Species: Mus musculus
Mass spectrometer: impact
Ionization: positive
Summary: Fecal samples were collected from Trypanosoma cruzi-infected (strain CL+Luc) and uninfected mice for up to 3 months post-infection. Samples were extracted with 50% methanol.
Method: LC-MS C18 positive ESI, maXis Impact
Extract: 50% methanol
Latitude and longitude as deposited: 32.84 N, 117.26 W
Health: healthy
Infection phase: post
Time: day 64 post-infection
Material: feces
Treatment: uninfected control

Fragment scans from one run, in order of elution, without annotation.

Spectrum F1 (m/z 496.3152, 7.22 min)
strong (>30%): 496.3131
medium (5-30%): 98.9884 155.0142
weak (<5%): 117.0960 124.0448 173.0277 331.1773 389.2111 467.3164 493.2959

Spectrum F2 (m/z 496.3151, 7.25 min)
strong (>30%): 496.3131
medium (5-30%): 98.9895 155.0144
weak (<5%): 313.1937 331.1779 389.2184 467.3108 467.8179 493.2829 494.2990

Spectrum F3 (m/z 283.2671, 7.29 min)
strong (>30%): 81.0748 83.0904 93.0748 95.0900 97.0694 97.1059 107.0900 121.1056 135.1209 149.1363

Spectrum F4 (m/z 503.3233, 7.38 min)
strong (>30%): 467.3109 503.3215
medium (5-30%): 131.0746 467.8137 468.3109
weak (<5%): 327.1832 389.2557 467.7599 468.8155 501.3485

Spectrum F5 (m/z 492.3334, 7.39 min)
strong (>30%): 131.0733 155.0156
medium (5-30%): 98.9908 103.0800 327.1758 331.2064 345.1899 385.2218 403.2299 489.3060

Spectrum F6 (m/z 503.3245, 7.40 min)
strong (>30%): 467.3117 467.8119 503.3197
medium (5-30%): 131.0742 468.3129 501.3564
weak (<5%): 117.0959 259.1401 468.8140 500.3776

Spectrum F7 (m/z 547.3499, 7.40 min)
strong (>30%): 547.3474
weak (<5%): 103.0438 117.0957 131.0733 175.1373 233.1769 375.2036 433.2434 511.3328 523.3397

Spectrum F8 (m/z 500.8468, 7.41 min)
strong (>30%): 467.3102 467.8115
medium (5-30%): 131.0744 230.1247 327.1790 468.3162 498.3618
weak (<5%): 117.0947 194.1143 411.3228

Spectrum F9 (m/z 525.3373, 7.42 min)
strong (>30%): 525.3351
medium (5-30%): 184.0762
weak (<5%): 104.1104 341.3028 389.2177 447.2822 455.3420 489.3219 496.3271 496.8328

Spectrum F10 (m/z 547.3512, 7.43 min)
strong (>30%): 547.3474
weak (<5%): 117.0947 175.1378 184.0789 236.0765 375.1999 505.3203 511.3365 518.3542 523.3311

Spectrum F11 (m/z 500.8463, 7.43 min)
strong (>30%): 467.3120 467.8136 499.3350
medium (5-30%): 95.0912 103.0811 131.0734 159.1181 230.1208 468.3155 498.3665

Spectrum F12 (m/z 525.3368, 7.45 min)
strong (>30%): 525.3354
medium (5-30%): 184.0764
weak (<5%): 104.1091 117.0947 341.3083 389.2174 489.3219 496.3356 496.8345 497.3373

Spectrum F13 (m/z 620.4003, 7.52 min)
strong (>30%): 620.3950
medium (5-30%): 131.0749 584.3829 584.8850
weak (<5%): 117.0938 321.2401 353.1983 371.2138 540.0052 585.3868

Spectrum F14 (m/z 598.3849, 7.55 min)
strong (>30%): 598.3828
medium (5-30%): 562.3693 562.8715
weak (<5%): 117.0960 131.0746 175.1362 279.2311 477.2748 569.3870 595.2869

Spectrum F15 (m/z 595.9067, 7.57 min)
strong (>30%): 117.0952 131.0747 175.1366 562.3714 569.3820 592.3968
medium (5-30%): 103.0431 525.3484 562.8676 569.8793

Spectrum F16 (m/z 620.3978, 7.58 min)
strong (>30%): 620.3943
medium (5-30%): 117.0954
weak (<5%): 103.0428 175.1373 347.1745 405.2083 463.2534 521.2863 540.0142 591.3920

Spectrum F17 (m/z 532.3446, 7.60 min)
strong (>30%): 496.3318 532.3422
medium (5-30%): 131.0743 496.8337 497.3340
weak (<5%): 103.0812 117.0953 175.1364 259.1397 505.3308

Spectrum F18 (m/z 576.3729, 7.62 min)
strong (>30%): 576.3683
weak (<5%): 103.0439 117.0961 175.1351 276.0680 375.2033 433.2432 491.2854 547.3666 549.3203

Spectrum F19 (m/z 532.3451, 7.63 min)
strong (>30%): 496.3315 532.3414
medium (5-30%): 131.0742 496.8343 497.3380
weak (<5%): 103.0793 117.0957 132.0782 403.2345 461.2755

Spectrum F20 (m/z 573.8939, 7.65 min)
strong (>30%): 103.0437 115.0805 117.0937 175.1372 276.0666 313.2751 375.2019 491.2832 547.3723 549.3251

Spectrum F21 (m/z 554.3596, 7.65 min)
strong (>30%): 554.3541
medium (5-30%): 313.2758
weak (<5%): 117.0582 117.0941 145.0909 157.1268 175.1355 389.2150 518.3475 525.3564

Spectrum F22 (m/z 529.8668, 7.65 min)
strong (>30%): 496.3355 496.8283
medium (5-30%): 117.0969 131.0739 175.1361 496.2625 497.3372 497.8370

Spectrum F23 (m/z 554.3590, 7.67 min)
strong (>30%): 554.3553
weak (<5%): 117.0582 117.0951 145.0902 175.1378 313.2762 389.2156 447.2606 505.3107 525.3521

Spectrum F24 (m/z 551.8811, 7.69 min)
strong (>30%): 117.0960 145.0895 175.1361 313.2741 389.2141 389.2473 447.2565 525.3514 525.8565 526.3639

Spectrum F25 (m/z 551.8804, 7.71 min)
strong (>30%): 117.0598 117.0961 145.0893 175.1369 313.2734 389.2143 447.2549 505.2960 525.3533 525.8546

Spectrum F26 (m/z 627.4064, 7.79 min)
strong (>30%): 627.4026
medium (5-30%): 117.0950
weak (<5%): 87.0492 103.0430 175.1368 233.1767 419.2279 447.2922 593.3538 598.4008

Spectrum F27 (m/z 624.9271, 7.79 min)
strong (>30%): 117.0946 622.0301
medium (5-30%): 103.0428 175.1353 233.1808 361.1869 419.2290 540.0083 593.3527 623.0331

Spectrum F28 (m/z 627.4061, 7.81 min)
strong (>30%): 627.4036
medium (5-30%): 117.0959
weak (<5%): 87.0490 103.0432 175.1373 361.1818 389.2527 419.2274 477.2689 598.4062

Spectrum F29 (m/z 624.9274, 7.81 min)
strong (>30%): 117.0948 175.1374 622.0296
medium (5-30%): 103.0437 233.1782 361.1847 419.2275 477.2716 621.4158 623.0367

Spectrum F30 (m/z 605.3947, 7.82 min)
strong (>30%): 605.3909
medium (5-30%): 165.0948
weak (<5%): 99.0861 117.0961 175.1347 233.1801 375.2006 491.2848 549.3261 576.3898

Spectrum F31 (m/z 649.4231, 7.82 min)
strong (>30%): 649.4180
medium (5-30%): 103.0442 117.0948 335.2577 471.3847
weak (<5%): 131.0751 233.1776 463.2552 637.3851 647.4393

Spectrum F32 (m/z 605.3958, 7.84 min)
strong (>30%): 605.3915
weak (<5%): 103.0440 117.0949 157.1078 165.0937 389.2534 433.2509 491.2858 549.3233 576.3864

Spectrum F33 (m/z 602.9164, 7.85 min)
strong (>30%): 99.0853 103.0436 117.0954 165.0942 175.1368 375.2009 433.2466 576.3898 599.3989 599.9039

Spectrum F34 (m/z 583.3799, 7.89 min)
strong (>30%): 583.3773
weak (<5%): 117.0956 175.1367 331.1743 339.2925 389.2184 447.2593 554.3734 554.8786 563.3402

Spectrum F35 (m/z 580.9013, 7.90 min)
strong (>30%): 117.0582 117.0965 145.0902 175.1365 339.2904 389.2180 447.2574 505.2992 554.3760 554.8759

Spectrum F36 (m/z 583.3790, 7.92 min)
strong (>30%): 583.3768
weak (<5%): 117.0599 117.0956 145.0898 339.2918 389.2181 447.2555 505.3042 554.3748 554.8775

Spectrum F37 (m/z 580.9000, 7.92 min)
strong (>30%): 117.0590 117.0953 145.0892 175.1368 339.2921 389.2161 447.2561 505.3062 554.3746 554.8753

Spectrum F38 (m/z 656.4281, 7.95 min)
strong (>30%): 656.4259
medium (5-30%): 131.0742 620.4181
weak (<5%): 103.0437 108.0905 117.0949 175.1352 233.1776 447.2965 620.9113

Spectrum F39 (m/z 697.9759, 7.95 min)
strong (>30%): 117.0956 175.1369 186.1276 233.1789 391.1956 694.4594
medium (5-30%): 157.1075 333.1512 371.2452 694.9697

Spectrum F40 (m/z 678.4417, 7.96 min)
strong (>30%): 678.4391
medium (5-30%): 117.0957
weak (<5%): 103.0437 157.1089 175.1346 255.1622 389.2530 637.3793 642.4279 676.4196

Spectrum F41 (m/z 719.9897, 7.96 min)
strong (>30%): 715.9758 716.4794 716.9801
medium (5-30%): 117.0964 133.0902 157.1093 175.1367 233.1791 306.2826 667.3939

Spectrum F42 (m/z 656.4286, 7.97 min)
strong (>30%): 656.4229
medium (5-30%): 117.0951 175.1364
weak (<5%): 233.1763 361.1827 419.2269 477.2709 593.3533 620.9105 627.4144

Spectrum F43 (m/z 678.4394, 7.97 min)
strong (>30%): 678.4363
medium (5-30%): 117.0964 175.1368
weak (<5%): 99.0862 157.1073 389.2528 447.2972 579.3380 637.3765 649.4320

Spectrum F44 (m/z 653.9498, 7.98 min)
strong (>30%): 117.0954 175.1369 233.1779
medium (5-30%): 103.0426 115.0819 205.1084 389.2542 419.2296 477.2595 535.3144

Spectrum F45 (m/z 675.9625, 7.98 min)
strong (>30%): 117.0943 157.1265 175.1368 233.1755 313.2029 521.2958 579.3392 637.3751 672.4501
medium (5-30%): 389.2497

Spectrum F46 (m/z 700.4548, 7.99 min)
strong (>30%): 700.4513
medium (5-30%): 117.0955 175.1362
weak (<5%): 103.0422 133.0898 157.1079 186.1273 313.2042 447.2890 449.2359

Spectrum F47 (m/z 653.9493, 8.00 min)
strong (>30%): 103.0439 117.0945 175.1361 361.1874 419.2248 447.2945 477.2658 535.3109 651.3931
medium (5-30%): 99.0849

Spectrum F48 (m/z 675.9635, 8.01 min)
strong (>30%): 103.0421 115.0793 117.0951 175.1367 233.1772 313.2002 579.3321 672.4488 672.9562
medium (5-30%): 99.0845

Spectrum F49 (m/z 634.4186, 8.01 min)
strong (>30%): 634.4113
weak (<5%): 103.0435 117.0951 157.1259 175.1353 375.2015 433.2412 491.2851 549.3264 631.4551

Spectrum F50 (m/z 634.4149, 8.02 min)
strong (>30%): 634.4106
weak (<5%): 103.0433 117.0951 175.1372 313.2008 375.2038 433.2404 491.2838 549.3282 605.4093

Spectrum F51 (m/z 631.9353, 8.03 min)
strong (>30%): 103.0450 117.0949 157.1077 175.1359 331.2119 433.2433 491.2803 549.3250 605.4117 607.3647

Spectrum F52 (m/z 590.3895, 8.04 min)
strong (>30%): 554.3757 590.3845
medium (5-30%): 131.0738 554.8746 555.3760
weak (<5%): 117.0953 175.1395 389.2531 505.3354 555.8713

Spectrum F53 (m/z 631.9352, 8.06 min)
strong (>30%): 117.0947 157.1270 175.1367 389.2547 433.2430 549.3248 605.4022 605.9071 607.3685 628.4203

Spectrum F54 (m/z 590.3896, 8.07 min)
strong (>30%): 554.3720 590.3835
medium (5-30%): 117.0949 131.0734 389.2497 554.8724 555.3734
weak (<5%): 175.1379 331.2114 554.3076

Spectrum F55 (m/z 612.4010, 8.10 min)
strong (>30%): 612.3973
weak (<5%): 117.0940 175.1376 279.2352 389.2167 389.2518 447.2565 505.2966 563.3386 583.3968

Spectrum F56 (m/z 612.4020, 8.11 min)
strong (>30%): 612.3980
medium (5-30%): 583.3976
weak (<5%): 117.0593 117.0953 175.1351 389.2182 389.2494 447.2565 505.3036 563.3414

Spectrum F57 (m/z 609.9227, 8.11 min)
strong (>30%): 117.0599 117.0952 175.1353 389.2189 447.2582 583.3959 583.8982
medium (5-30%): 157.1247 331.2146 505.2955

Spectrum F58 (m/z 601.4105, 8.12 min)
strong (>30%): 117.0954 319.1990 337.2074 447.2583
medium (5-30%): 117.0584 175.1376 355.2189 505.3014 563.3405 599.4199

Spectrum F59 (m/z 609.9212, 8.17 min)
strong (>30%): 99.0853 117.0577 117.0922 131.0761 175.1369 233.1847 563.3426 583.3888 583.8848 606.4149

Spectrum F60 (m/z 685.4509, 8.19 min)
strong (>30%): 685.4436
medium (5-30%): 117.0956 175.1369
weak (<5%): 186.1268 233.1761 313.1986 389.2516 535.3068 593.3531 651.3956

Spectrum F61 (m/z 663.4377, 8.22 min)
strong (>30%): 663.4316
medium (5-30%): 117.0955
weak (<5%): 103.0433 175.1368 375.2004 389.2523 433.2412 491.2807 549.3267 607.3679

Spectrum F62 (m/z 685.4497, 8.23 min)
strong (>30%): 685.4447
medium (5-30%): 117.0946 175.1371
weak (<5%): 99.0858 361.1837 389.2539 419.2288 477.2696 535.3085 593.3528

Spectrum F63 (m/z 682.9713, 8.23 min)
strong (>30%): 117.0946 175.1375 233.1788 477.2704 593.3555 679.4594
medium (5-30%): 103.0442 389.2527 419.2230 447.2919

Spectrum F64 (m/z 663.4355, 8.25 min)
strong (>30%): 663.4308
weak (<5%): 117.0947 175.1370 186.1287 233.1765 389.2527 433.2416 491.2858 549.3231 607.3688

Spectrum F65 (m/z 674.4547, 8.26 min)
strong (>30%): 87.0494 115.0811 117.0949 157.1274 175.1372 233.1778 535.3134 671.4318 671.9215
medium (5-30%): 463.2897

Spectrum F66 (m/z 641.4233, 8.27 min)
strong (>30%): 641.4199
medium (5-30%): 117.0954 612.4167
weak (<5%): 117.0594 175.1351 313.2011 389.2516 447.2548 505.2986 563.3447

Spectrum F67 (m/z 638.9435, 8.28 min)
strong (>30%): 115.0807 117.0950 175.1353 233.1790 447.2607 447.2946 612.4145 612.9170
medium (5-30%): 505.2975 621.3849

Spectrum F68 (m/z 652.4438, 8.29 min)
strong (>30%): 99.0852 103.0440 115.0776 117.0947 175.1372 433.2416 477.3003 491.2820 649.4038 650.4114

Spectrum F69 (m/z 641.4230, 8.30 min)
strong (>30%): 641.4202
medium (5-30%): 117.0951 612.4175
weak (<5%): 175.1360 389.2166 447.2621 447.2888 505.3030 612.9224 621.3809

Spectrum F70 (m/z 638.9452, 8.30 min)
strong (>30%): 117.0587 117.0954 175.1366 389.2173 389.2503 447.2564 505.2962 563.3469 612.4167 621.3852

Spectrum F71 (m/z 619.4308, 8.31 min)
strong (>30%): 79.0728 108.0902 117.0949 131.0747 157.1267 175.1381 337.2373 583.3942 583.8998 584.4017

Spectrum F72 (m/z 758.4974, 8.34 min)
strong (>30%): 758.4916
medium (5-30%): 117.0952 175.1362
weak (<5%): 186.1267 233.1775 389.2520 447.2966 623.3599 681.4082 739.4475

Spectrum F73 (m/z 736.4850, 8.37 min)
strong (>30%): 736.4780
medium (5-30%): 117.0955 175.1364
weak (<5%): 99.0847 103.0429 186.1272 233.1759 389.2512 637.3777 695.4157

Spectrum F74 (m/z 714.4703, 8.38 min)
strong (>30%): 714.4647
medium (5-30%): 117.0956 175.1364
weak (<5%): 103.0439 186.1262 389.2524 419.2273 447.2934 477.2679 535.3092

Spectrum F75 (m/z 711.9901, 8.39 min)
strong (>30%): 117.0949 157.1258 175.1355 186.1277 233.1770 419.2261 447.2968 477.2685 651.3941 709.4358

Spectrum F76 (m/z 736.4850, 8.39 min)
strong (>30%): 736.4777
medium (5-30%): 117.0949 175.1359 389.2564 447.2924 695.4180
weak (<5%): 103.0440 157.1087 186.1280 233.1768

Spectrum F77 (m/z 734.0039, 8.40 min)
strong (>30%): 117.0953 157.1268 175.1369 233.1772 447.2946 505.3376 730.4940 730.9869
medium (5-30%): 87.0496 186.1268

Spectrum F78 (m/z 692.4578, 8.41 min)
strong (>30%): 692.4528
medium (5-30%): 117.0943
weak (<5%): 157.1259 175.1370 389.2530 433.2438 447.2938 549.3216 607.3694 665.4136

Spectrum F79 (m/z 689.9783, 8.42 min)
strong (>30%): 103.0436 117.0946 157.1249 175.1356 233.1775 389.2544 433.2411 447.2932 549.3265 665.4105

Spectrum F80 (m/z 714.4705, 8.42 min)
strong (>30%): 714.4648
medium (5-30%): 117.0957 175.1369 651.3931 709.4377
weak (<5%): 103.0435 233.1791 389.2563 477.2689 593.3547

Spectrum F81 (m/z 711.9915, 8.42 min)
strong (>30%): 99.0854 103.0423 117.0948 157.1256 175.1361 651.3904 708.4831 708.7895 709.1301 709.4510

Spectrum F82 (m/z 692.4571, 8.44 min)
strong (>30%): 692.4532
medium (5-30%): 117.0949 389.2540 549.3253
weak (<5%): 103.0445 175.1366 186.1277 233.1777 447.2940 491.2828

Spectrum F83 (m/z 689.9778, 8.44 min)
strong (>30%): 103.0434 115.0789 117.0954 157.1247 175.1362 233.1769 389.2506 491.2850 549.3244 663.4512

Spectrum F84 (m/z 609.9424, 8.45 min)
strong (>30%): 369.3530 370.3565
medium (5-30%): 135.1206 149.1355 189.1669 203.1821 205.1989 243.2138 257.2281 285.2604

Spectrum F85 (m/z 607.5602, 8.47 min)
strong (>30%): 369.3528 370.3571
medium (5-30%): 109.1055 149.1348 163.1516 189.1668 203.1824 243.2136 257.2293 285.2605

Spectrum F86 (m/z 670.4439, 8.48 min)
strong (>30%): 670.4391
medium (5-30%): 117.0955 175.1376
weak (<5%): 389.2141 389.2541 447.2634 563.3428 621.3858 641.4348 641.9407

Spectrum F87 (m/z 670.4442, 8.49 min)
strong (>30%): 670.4394
medium (5-30%): 117.0958
weak (<5%): 117.0592 175.1356 389.2177 447.2595 447.2897 505.3030 563.3444 621.3841

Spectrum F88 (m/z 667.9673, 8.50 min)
strong (>30%): 117.0586 117.0947 175.1358 233.1766 563.3411 641.4414 641.9365 664.7622 665.0988 665.4341

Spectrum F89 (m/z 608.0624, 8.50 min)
strong (>30%): 369.3523 370.3557
medium (5-30%): 117.0973 135.1200 149.1378 175.1369 189.1676 203.1831 217.1981 257.2289

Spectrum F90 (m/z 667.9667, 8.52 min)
strong (>30%): 117.0960 175.1377 389.2193 389.2552 447.2568 641.9393 664.4473 664.7640 665.0984 665.4349

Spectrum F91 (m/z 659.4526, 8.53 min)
strong (>30%): 115.0799 117.0582 117.0941 157.1248 175.1363 233.1746 389.2513 447.2590 505.3001 621.3819

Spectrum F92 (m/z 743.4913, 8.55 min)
strong (>30%): 743.4860
medium (5-30%): 117.0955 175.1358 186.1284 389.2509
weak (<5%): 157.1061 157.1255 447.2962 477.2697 505.3334

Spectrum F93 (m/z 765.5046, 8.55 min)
strong (>30%): 765.4993
medium (5-30%): 117.0951 157.1255 175.1358 186.1276 389.2516 447.2923
weak (<5%): 233.1772 405.2103 753.4545

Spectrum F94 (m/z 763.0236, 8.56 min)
strong (>30%): 117.0948 157.1251 175.1362 186.1268 233.1772 389.2539 695.4202 759.5161
medium (5-30%): 637.3793 753.4553

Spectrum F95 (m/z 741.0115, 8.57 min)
strong (>30%): 99.0848 117.0948 175.1370 233.1767 389.2524 447.2918 505.3358 563.3819
medium (5-30%): 115.0783 157.1264

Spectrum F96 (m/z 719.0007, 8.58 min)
strong (>30%): 103.0438 108.0911 117.0948 157.1268 175.1364 186.1291 233.1772 389.2544 433.2410 491.2818

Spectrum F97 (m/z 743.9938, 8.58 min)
strong (>30%): 743.9887
medium (5-30%): 117.0958 175.1357 389.2538 447.2949 709.4338
weak (<5%): 157.1254 186.1281 505.3312 593.3529

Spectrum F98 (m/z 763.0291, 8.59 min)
strong (>30%): 117.0955 157.1268 175.1356 186.1276 695.4189 759.5125 760.0184
medium (5-30%): 233.1770 521.2936 759.0178

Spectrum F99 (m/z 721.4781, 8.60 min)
strong (>30%): 721.4737
medium (5-30%): 117.0950 175.1355
weak (<5%): 103.0439 233.1775 389.2512 447.2959 491.2863 607.3644 665.4107

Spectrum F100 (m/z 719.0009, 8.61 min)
strong (>30%): 99.0848 117.0949 157.1253 175.1356 233.1741 375.2013 389.2553 433.2404 491.2825 665.4088
